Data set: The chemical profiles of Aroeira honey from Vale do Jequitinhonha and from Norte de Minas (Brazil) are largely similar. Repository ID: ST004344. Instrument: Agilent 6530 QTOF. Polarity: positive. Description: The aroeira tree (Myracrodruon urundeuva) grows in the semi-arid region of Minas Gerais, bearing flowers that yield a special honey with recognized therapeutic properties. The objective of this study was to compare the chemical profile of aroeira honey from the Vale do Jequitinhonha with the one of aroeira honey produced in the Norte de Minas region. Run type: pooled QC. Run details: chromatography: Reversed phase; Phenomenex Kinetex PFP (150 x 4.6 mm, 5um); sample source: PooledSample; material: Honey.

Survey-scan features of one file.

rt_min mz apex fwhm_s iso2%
11.91 366.116 1.2e3 3 -
11.91 120.952 1.2e3 12 -
11.92 337.118 2.0e3 9 -
11.92 146.057 1.7e3 4 -
11.92 943.991 1.4e3 13 -
11.92 281.041 1.2e3 10 -
11.92 312.158 1.1e3 4 -
11.93 249.108 3.0e3 5 -
11.93 441.173 2.0e3 4 -
11.93 331.107 1.5e3 5 -
11.93 315.108 1.4e3 5 -
11.93 223.094 1.3e3 5 -
11.93 265.020 1.3e3 6 -
11.93 116.928 1.1e3 5 -
11.93 127.071 1.1e3 15 -
11.93 308.137 1.1e3 3 -
11.93 119.084 1.4e3 6 -
11.93 207.100 1.2e3 16 -
11.93 349.177 1.2e3 4 -
11.93 325.269 1.1e3 7 -
11.94 309.128 4.3e3 6 -
11.94 209.081 1.7e3 5 -
11.94 150.121 1.7e3 2 -
11.94 396.178 1.5e3 5 -
11.94 525.260 1.2e3 4 -
11.94 310.127 1.2e3 5 -
11.95 376.200 2.3e3 4 -
11.95 161.058 2.2e3 20 -
11.95 153.089 1.4e3 5 -
11.95 141.000 1.1e3 7 -
11.96 109.074 2.2e3 9 -
11.96 369.061 2.0e3 29 -
11.96 186.146 1.3e3 19 -
11.96 339.133 1.3e3 21 -
11.96 427.093 1.2e3 5 -
11.96 361.100 1.2e3 9 -
11.97 130.064 1.6e3 7 -
11.97 368.065 1.2e3 10 -
11.97 289.126 1.1e3 4 -
11.98 220.110 3.4e3 4 -
11.98 257.115 2.2e3 6 -
11.98 247.131 1.9e3 7 -
11.98 176.984 1.8e3 4 -
11.98 428.161 1.4e3 5 -
11.98 163.073 1.3e3 15 -
11.98 179.070 1.3e3 10 -
11.98 221.116 1.3e3 6 -
11.98 303.145 1.3e3 7 -
11.98 397.145 1.2e3 6 -
11.98 297.110 3.7e3 4 -
11.98 121.027 3.0e3 14 -
11.98 268.064 2.5e3 10 -
11.98 271.114 1.5e3 19 -
11.98 134.095 1.5e3 41 -
11.98 367.105 1.3e3 4 -
11.98 114.090 1.2e3 13 -
11.98 361.092 1.2e3 7 -
11.98 121.098 1.2e3 9 -
11.98 251.162 1.1e3 6 -
11.99 158.152 3.3e3 28 -
11.99 450.244 2.4e3 5 -
11.99 200.105 2.1e3 3 -
11.99 201.123 1.6e3 9 -
11.99 149.113 1.3e3 4 -
12.00 313.124 2.5e3 5 -
12.00 348.122 2.5e3 39 -
12.00 279.119 1.1e3 5 -
12.00 107.047 1.1e3 5 -
12.00 134.891 1.1e3 19 -
12.00 313.171 1.1e3 6 -
12.01 367.165 4.6e3 7 -
12.01 159.082 2.1e3 16 -
12.01 261.131 2.0e3 9 -
12.01 150.112 1.9e3 5 -
12.01 353.243 1.9e3 5 -
12.01 317.121 1.3e3 3 -
12.02 405.244 1.9e3 11 -
12.02 170.153 1.6e3 4 -
12.02 449.789 1.4e3 14 -
12.02 193.157 1.3e3 17 -
12.02 135.082 1.2e3 6 -
12.02 299.116 1.1e3 7 -
12.02 250.084 1.1e3 5 -
12.02 164.928 1.1e3 14 -
12.02 334.158 1.1e3 4 -
12.03 268.061 2.4e3 3 -
12.03 348.084 2.4e3 24 -
12.03 158.189 1.7e3 5 -
12.03 112.954 1.4e3 11 -
12.03 207.135 1.3e3 6 -
12.03 379.201 1.2e3 4 -
12.03 320.091 1.1e3 4 -
12.03 263.126 1.1e3 5 -
12.04 355.128 4.7e3 9 -
12.04 327.040 1.9e3 5 -
12.04 625.305 1.5e3 4 -
12.07 299.088 2.9e3 7 -
12.07 151.036 2.7e3 5 -
12.07 127.038 1.9e3 8 -
12.07 198.147 1.3e3 8 -
